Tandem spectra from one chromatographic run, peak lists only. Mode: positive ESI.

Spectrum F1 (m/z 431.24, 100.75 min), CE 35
strong (>30%): 301.14 309.23 321.21 382.08 397.45 412.84 413.47
medium (5-30%): 137.07 179.15 195.22 213.06 217.40 227.09 229.13 235.24 253.29 263.07 269.30 273.67 287.36 298.10 311.44 314.68 318.45 325.39 329.09 343.00 353.21 357.15 359.40 363.54 371.12 374.24 383.10 384.84 389.59

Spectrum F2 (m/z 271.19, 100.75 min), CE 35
strong (>30%): 139.04 253.22
medium (5-30%): 111.04 175.10 211.01 217.08
weak (<5%): 214.37

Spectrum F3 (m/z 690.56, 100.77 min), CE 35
strong (>30%): 297.11 327.28 500.22 590.19 641.10 649.20 655.70 672.60
medium (5-30%): 479.14 489.44 562.61 653.98 673.30

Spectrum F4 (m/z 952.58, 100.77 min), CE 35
strong (>30%): 831.20 935.65
medium (5-30%): 273.71 309.23 373.25 397.36 431.43 432.45 433.25 447.18 476.39 479.40 490.30 619.36 637.42 681.18 697.65 699.29 701.30 715.48 814.39 832.47 893.58 918.17 936.67
weak (<5%): 329.50 595.40 725.03

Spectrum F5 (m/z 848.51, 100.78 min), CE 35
strong (>30%): 297.23 705.53 729.64 743.32 814.42 830.84 831.74
medium (5-30%): 255.33 265.24 271.03 341.35 373.38 489.23 526.81 625.78 641.82 715.65 727.42 762.99 820.62 829.85

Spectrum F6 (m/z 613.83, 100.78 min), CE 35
strong (>30%): 321.19 494.09 547.58 552.54 555.55 595.10 596.12
medium (5-30%): 223.18 281.08 291.11 333.39 339.28 344.96 354.89 355.93 356.93 358.22 359.24 374.06 374.94 404.22 451.13 455.48 465.26 494.92 511.09 521.34 545.61 546.73 567.49 568.38 581.99 583.30 597.38

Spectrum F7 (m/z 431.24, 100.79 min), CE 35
strong (>30%): 124.92 149.26 152.91 188.92 219.09 233.03 255.11 268.41 271.20 277.35 285.26 287.35 294.90 296.26 311.54 321.32 323.19 340.04 346.88 352.02 355.42 366.13 371.11 382.21 385.34 397.37 400.21 413.31
medium (5-30%): 229.06 253.34 291.32 302.99 308.07 370.12 389.69 395.45

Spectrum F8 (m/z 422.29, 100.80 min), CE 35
strong (>30%): 265.34 337.35 355.34 357.25 373.15 377.39 390.98 404.35
medium (5-30%): 136.94 147.00 156.61 158.04 176.94 194.16 239.06 242.94 249.41 250.37 255.14 261.19 261.79 267.04 271.18 278.96 280.91 281.57 283.26 284.53 333.21 334.67 339.45 352.78 378.21 386.90 403.28 405.19

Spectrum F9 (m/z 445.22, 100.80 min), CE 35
strong (>30%): 183.19 228.94 271.42 299.09 310.97 312.20 317.25 323.06 327.34 333.47 364.30 374.88 378.08 387.22 395.41 396.66 399.29 409.43 426.62 427.30
medium (5-30%): 164.78 168.90 213.15 234.33 237.29 242.16 249.40 265.13 315.32 329.39 331.20 361.06 371.22 389.22 406.58 411.19

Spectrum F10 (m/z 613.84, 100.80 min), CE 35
strong (>30%): 356.97 358.15 396.45 595.67
medium (5-30%): 200.04 248.98 266.94 268.08 279.26 320.89 355.94 359.18 362.67 366.97 413.09 415.63 421.22 427.54 438.28 445.45 451.61 460.15 465.39 469.66 484.14 510.70 512.43 527.17 550.40 552.39 555.37 565.28 579.12 596.55 597.45 613.45

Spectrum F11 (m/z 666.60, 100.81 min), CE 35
strong (>30%): 415.26 455.32 624.71 636.40 649.14 649.83
medium (5-30%): 211.19 295.29 311.11 319.07 339.69 356.42 387.37 389.37 391.43 396.89 427.61 435.09 440.44 491.43 493.85 495.18 503.17 509.67 511.72 524.81 537.49 557.71 567.44 577.97 597.65 598.99 618.11 623.55 632.34 639.90

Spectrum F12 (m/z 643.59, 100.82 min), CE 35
strong (>30%): 345.41 391.43 434.40 537.61 555.36 608.40 611.36 625.46
medium (5-30%): 228.62 259.14 268.23 281.27 292.27 297.37 309.49 335.39 406.54 409.37 444.28 470.36 557.19 563.12 564.37 576.17 601.50 626.17 627.30

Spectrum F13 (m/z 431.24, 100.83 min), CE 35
strong (>30%): 151.09 183.16 190.85 217.30 233.69 269.16 287.40 297.06 303.29 307.22 309.30 317.54 325.16 397.39 413.34
medium (5-30%): 161.05 179.18 199.90 231.30 253.34 304.41 311.92 321.60 329.55 337.39 343.76 367.17 371.35 389.13 391.45 394.75 414.27

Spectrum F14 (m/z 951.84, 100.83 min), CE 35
strong (>30%): 935.85
medium (5-30%): 430.94 457.15 509.80 563.91 609.48 641.30 697.73 724.55 854.20 916.26
weak (<5%): 288.36 461.46 677.59

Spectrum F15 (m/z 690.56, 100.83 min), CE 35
strong (>30%): 357.25 406.49 527.70 561.25 631.99 641.84 645.53 646.32 672.63 673.65
medium (5-30%): 229.74 250.09 322.89 336.91 361.23 391.56 418.12 434.60 435.30 471.63 481.81 482.47 515.24 526.98 552.42 555.56 560.22 603.67 605.12 613.71 621.43 623.12 630.49 637.26 655.09 659.45

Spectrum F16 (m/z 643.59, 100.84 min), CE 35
strong (>30%): 523.27 627.08
medium (5-30%): 250.99 419.23 434.12 487.96 495.52 538.96 577.41 600.45 608.40 609.39 613.73 627.90
weak (<5%): 405.38

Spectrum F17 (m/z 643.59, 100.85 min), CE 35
strong (>30%): 308.20 311.23 397.45 415.37 508.12 536.84 545.06 548.12 569.35 570.26 602.59 626.14
medium (5-30%): 624.29

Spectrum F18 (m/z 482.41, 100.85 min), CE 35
strong (>30%): 465.23
medium (5-30%): 283.30 451.41
weak (<5%): 465.92

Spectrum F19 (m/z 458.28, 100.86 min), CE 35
strong (>30%): 149.25 335.45 349.45 351.49 364.67 371.14 409.20 422.30 440.33
medium (5-30%): 137.13 144.99 158.02 169.12 200.98 204.98 206.03 220.78 256.78 276.30 301.67 320.99 383.27 393.32 405.31 408.36 412.27 413.18 415.26 416.43 423.08 441.50

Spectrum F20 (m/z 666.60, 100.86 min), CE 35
strong (>30%): 311.41 406.76 461.20 582.34 603.52 607.42 626.17 649.49
medium (5-30%): 280.25 551.43 648.43 650.42

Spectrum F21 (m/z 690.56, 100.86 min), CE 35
strong (>30%): 499.73 591.58 641.46 658.61 671.50 672.55 673.29
medium (5-30%): 211.34 225.32 259.24 263.08 305.25 311.23 333.44 386.92 401.21 403.11 406.68 427.52 463.52 571.28 572.80 603.68 609.28 613.32 623.07 626.56 630.63 632.68 633.80 644.60 655.40 663.40

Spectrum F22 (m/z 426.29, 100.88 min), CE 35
strong (>30%): 380.76 407.97 408.90
medium (5-30%): 133.79 135.15 156.85 161.05 169.06 191.14 193.11 195.94 245.12 253.99 277.75 281.60 282.30 291.17 295.22 298.17 319.81 337.16 339.34 341.96 349.96 352.27 357.10 358.76 363.53 371.95 377.26 381.99 383.55 385.02 387.84 390.60 395.16

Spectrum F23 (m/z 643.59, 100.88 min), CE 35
strong (>30%): 444.57 485.41 515.62 534.56 584.23 625.94 643.94
medium (5-30%): 295.19 309.37 316.22 318.81 358.99 386.30 399.58 411.10 447.11 469.04 474.31 476.22 507.19 517.01 548.57 549.52 565.33 578.65 585.27 594.39 600.22 607.54 612.21

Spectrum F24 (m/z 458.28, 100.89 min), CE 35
strong (>30%): 209.07 337.33 390.60 409.39 440.12 440.80
medium (5-30%): 135.21 160.94 171.07 183.17 256.34 266.36 283.45 328.99 351.26 398.97 412.22 415.28

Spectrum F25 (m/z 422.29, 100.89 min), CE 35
strong (>30%): 265.36 337.23 357.19 377.35 387.07 404.16
medium (5-30%): 121.13 138.08 155.04 173.28 202.99 206.21 211.22 227.09 231.01 236.17 239.01 247.05 251.09 261.43 267.14 272.15 278.18 285.54 296.99 301.16 309.03 329.46 339.47 340.26 351.31 355.38 373.43 389.99 391.21 394.26

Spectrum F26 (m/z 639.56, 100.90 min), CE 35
strong (>30%): 389.41 406.79 621.47
medium (5-30%): 279.16 284.36 369.32 371.40 523.22 608.62 611.46 639.18
weak (<5%): 205.04 249.25 309.45 415.06 604.39

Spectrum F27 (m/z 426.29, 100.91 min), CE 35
strong (>30%): 315.36 408.22
medium (5-30%): 140.62 161.24 165.19 175.12 207.21 214.04 232.45 234.67 279.73 281.25 287.22 296.23 312.14 332.60 339.37 362.78 363.81 391.28 395.44 409.36
weak (<5%): 384.89

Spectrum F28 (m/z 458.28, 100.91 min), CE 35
strong (>30%): 440.05
medium (5-30%): 162.08 204.77 209.10 229.22 255.11 264.33 324.40 366.43 391.46 398.13 409.32 414.30 415.71 426.50 427.32 441.02 441.69
weak (<5%): 271.02 348.68 352.42

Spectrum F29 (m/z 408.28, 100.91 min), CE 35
strong (>30%): 377.33 390.44
medium (5-30%): 341.18 359.21 372.69 391.34
weak (<5%): 363.22

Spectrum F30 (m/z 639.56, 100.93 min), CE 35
strong (>30%): 371.46 389.39 621.51
medium (5-30%): 229.08 283.24 367.64 369.38 391.43 407.16 428.32 489.41 526.76 569.45 583.29 590.42 603.09 611.68
weak (<5%): 262.60 305.58 354.38 413.66 435.73 482.32 567.50 593.15 594.25

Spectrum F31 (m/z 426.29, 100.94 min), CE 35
strong (>30%): 126.09 167.12 326.25 399.46 408.36
medium (5-30%): 191.23 267.06 315.13 339.10 353.64 395.43

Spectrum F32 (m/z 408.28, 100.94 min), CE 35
strong (>30%): 377.31
medium (5-30%): 264.29 355.14 359.03 373.24 390.43 391.22
weak (<5%): 165.19 175.32

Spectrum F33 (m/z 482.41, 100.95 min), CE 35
strong (>30%): 465.32
medium (5-30%): 283.15 433.37

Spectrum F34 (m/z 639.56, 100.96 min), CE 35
strong (>30%): 389.28 621.57
medium (5-30%): 182.11 287.26 315.92 369.24 371.13 385.14 386.92 407.02 424.34 430.31 475.24 479.43 507.68 527.30 583.31 611.47
weak (<5%): 315.10 323.47 573.03 590.63

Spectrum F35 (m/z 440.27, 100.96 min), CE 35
strong (>30%): 422.29
medium (5-30%): 133.20 146.69 171.25 185.05 193.07 197.20 211.47 257.15 324.21 346.32 358.45 377.23 380.39 385.42 389.20 390.97 392.00 395.24 405.30 421.13 423.13
weak (<5%): 352.20 376.28

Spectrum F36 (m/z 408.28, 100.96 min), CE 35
strong (>30%): 377.15
medium (5-30%): 194.87 203.08 282.25 332.13 337.53 345.18 355.07 359.32 361.78 373.10 391.41
weak (<5%): 287.04

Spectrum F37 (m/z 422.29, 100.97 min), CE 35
strong (>30%): 239.25 261.15 265.12 267.07 281.16 337.35 351.17 405.06
medium (5-30%): 120.96 133.11 149.04 159.15 162.90 186.97 225.12 229.03 230.05 245.45 246.83 279.41 280.21 306.13 309.24 313.15 319.39 325.93 340.90 355.14 356.92 373.42 377.60 386.60 387.27 391.30 394.53 403.86

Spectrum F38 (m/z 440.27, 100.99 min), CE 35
strong (>30%): 422.26
medium (5-30%): 153.05 165.05 210.98 229.05 263.93 281.10 311.37 346.54 399.06 404.27 405.25 409.42 423.11
weak (<5%): 195.25 197.20 251.33 342.25 393.39 407.33 421.17

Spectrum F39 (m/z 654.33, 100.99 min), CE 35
strong (>30%): 637.20
medium (5-30%): 341.08 425.44 430.47 443.45 599.54 635.60
weak (<5%): 383.31 444.41

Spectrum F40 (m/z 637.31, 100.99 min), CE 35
strong (>30%): 581.28
medium (5-30%): 525.18

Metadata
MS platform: LTQ-FT (Thermo Fisher Scientific)
Sample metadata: blank injection
Project: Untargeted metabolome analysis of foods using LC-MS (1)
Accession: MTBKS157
